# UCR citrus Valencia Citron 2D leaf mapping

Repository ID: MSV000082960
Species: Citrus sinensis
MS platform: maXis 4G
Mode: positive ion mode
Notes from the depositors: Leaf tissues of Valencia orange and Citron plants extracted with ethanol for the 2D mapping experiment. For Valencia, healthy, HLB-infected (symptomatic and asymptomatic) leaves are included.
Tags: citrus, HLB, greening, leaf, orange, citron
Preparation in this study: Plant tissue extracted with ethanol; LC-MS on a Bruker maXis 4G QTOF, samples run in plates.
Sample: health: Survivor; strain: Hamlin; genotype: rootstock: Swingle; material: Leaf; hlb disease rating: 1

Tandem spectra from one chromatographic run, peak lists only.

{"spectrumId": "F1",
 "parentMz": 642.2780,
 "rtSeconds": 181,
 "ms2": [[147.045, 6], [175.041, 14], [181.108, 4], [207.066, 100], [208.040, 4], [208.070, 7], [218.027, 4], [233.123, 5], [287.189, 4], [304.063, 4], [325.118, 6], [331.082, 9], [337.049, 4], [339.263, 5], [341.284, 4], [351.107, 8], [358.079, 4], [369.118, 25], [370.124, 4], [429.296, 4], [493.256, 4], [634.145, 4]]}

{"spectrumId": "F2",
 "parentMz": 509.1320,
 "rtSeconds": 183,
 "ms2": [[141.092, 12], [145.103, 11], [147.093, 14], [175.040, 23], [177.054, 17], [191.084, 32], [207.067, 45], [209.013, 10], [241.106, 12], [245.133, 14], [251.023, 11], [289.116, 14], [307.125, 28], [341.033, 13], [377.057, 19], [419.064, 11], [452.187, 19], [464.674, 10], [464.879, 16], [494.178, 100], [495.182, 25], [509.137, 97]]}

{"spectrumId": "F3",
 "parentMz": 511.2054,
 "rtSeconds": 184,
 "ms2": [[85.030, 6], [119.050, 6], [145.032, 6], [177.056, 10], [191.083, 29], [207.067, 19], [216.077, 11], [261.089, 5], [281.076, 4], [306.147, 7], [307.132, 19], [350.135, 14], [389.170, 7], [401.881, 4], [407.058, 5], [433.160, 9], [451.178, 14], [494.174, 100], [495.179, 38], [496.182, 5], [509.139, 13], [511.198, 7]]}

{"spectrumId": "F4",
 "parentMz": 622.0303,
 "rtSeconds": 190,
 "ms2": [[81.035, 7], [105.023, 7], [129.055, 6], [135.113, 10], [147.066, 9], [177.055, 10], [191.069, 14], [207.065, 18], [317.069, 7], [317.106, 33], [318.079, 8], [318.105, 8], [325.108, 35], [359.110, 7], [415.971, 11], [427.122, 9], [445.149, 6], [455.982, 7], [475.995, 6], [489.102, 8], [539.998, 12], [622.035, 100]]}

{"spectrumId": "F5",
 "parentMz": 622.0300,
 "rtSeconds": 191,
 "ms2": [[85.030, 8], [94.024, 5], [127.040, 9], [129.092, 6], [143.088, 5], [177.052, 9], [219.032, 6], [248.931, 4], [248.986, 4], [263.053, 5], [307.116, 6], [311.945, 6], [317.105, 13], [325.075, 8], [325.116, 8], [327.108, 6], [332.923, 5], [355.226, 6], [357.132, 5], [509.147, 5], [569.288, 5], [622.030, 100]]}

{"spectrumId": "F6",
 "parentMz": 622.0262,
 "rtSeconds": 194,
 "ms2": [[81.071, 6], [123.113, 5], [145.053, 5], [149.096, 4], [196.065, 4], [207.067, 7], [223.040, 4], [252.169, 4], [267.939, 9], [281.084, 4], [289.131, 5], [303.231, 4], [315.085, 11], [317.069, 20], [321.243, 6], [356.022, 4], [357.086, 4], [477.988, 4], [587.130, 4], [604.343, 5], [619.071, 4], [622.026, 100]]}

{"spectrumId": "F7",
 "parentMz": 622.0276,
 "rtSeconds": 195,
 "ms2": [[159.086, 9], [161.135, 12], [207.064, 26], [231.096, 9], [235.116, 8], [253.028, 8], [267.935, 11], [305.258, 13], [317.036, 17], [317.067, 30], [329.969, 10], [337.110, 9], [337.248, 8], [348.187, 9], [357.095, 9], [476.018, 9], [477.089, 9], [479.131, 15], [517.061, 9], [523.046, 8], [585.015, 9], [622.025, 100]]}

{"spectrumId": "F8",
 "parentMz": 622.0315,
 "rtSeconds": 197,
 "ms2": [[127.103, 7], [157.042, 9], [175.040, 26], [176.116, 6], [179.061, 8], [183.956, 6], [207.065, 96], [225.098, 8], [226.916, 6], [247.932, 10], [287.090, 7], [302.920, 6], [317.066, 11], [318.073, 10], [331.103, 8], [349.957, 6], [351.088, 11], [369.113, 12], [413.985, 6], [475.991, 9], [540.002, 16], [622.032, 100]]}

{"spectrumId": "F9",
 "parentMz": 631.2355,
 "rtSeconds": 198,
 "ms2": [[175.041, 9], [207.065, 27], [208.071, 8], [209.080, 5], [245.120, 15], [263.089, 6], [327.155, 7], [329.137, 5], [329.207, 5], [332.178, 6], [370.120, 11], [371.125, 6], [391.100, 5], [392.115, 6], [409.112, 51], [410.115, 7], [513.801, 6], [587.211, 7], [629.129, 6], [629.224, 32], [629.326, 8], [631.237, 100]]}

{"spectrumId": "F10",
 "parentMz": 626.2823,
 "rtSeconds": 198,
 "ms2": [[75.998, 3], [120.076, 3], [147.042, 6], [151.082, 4], [175.038, 34], [176.041, 7], [207.064, 100], [208.070, 12], [209.077, 5], [222.139, 3], [295.717, 3], [317.079, 4], [351.114, 5], [369.069, 3], [369.119, 14], [370.121, 8], [409.112, 11], [484.016, 3], [619.178, 3], [623.035, 9], [623.210, 3], [624.031, 3]]}

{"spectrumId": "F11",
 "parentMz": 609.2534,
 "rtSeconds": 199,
 "ms2": [[147.026, 3], [147.044, 6], [149.015, 3], [157.106, 2], [175.038, 20], [177.055, 4], [179.070, 4], [180.039, 4], [206.144, 3], [207.030, 4], [207.066, 100], [208.050, 5], [208.069, 14], [209.075, 3], [215.113, 2], [225.075, 3], [301.072, 7], [303.087, 10], [349.153, 3], [351.106, 4], [369.121, 22], [370.121, 3]]}

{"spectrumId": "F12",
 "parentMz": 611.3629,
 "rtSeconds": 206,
 "ms2": [[82.073, 14], [95.087, 16], [127.047, 17], [145.056, 16], [147.116, 18], [153.126, 20], [165.128, 40], [171.139, 16], [184.082, 13], [207.065, 16], [220.049, 12], [259.036, 13], [286.048, 13], [291.270, 45], [292.271, 17], [309.278, 31], [327.258, 13], [327.292, 100], [328.297, 40], [329.303, 15], [345.304, 25], [575.335, 13]]}
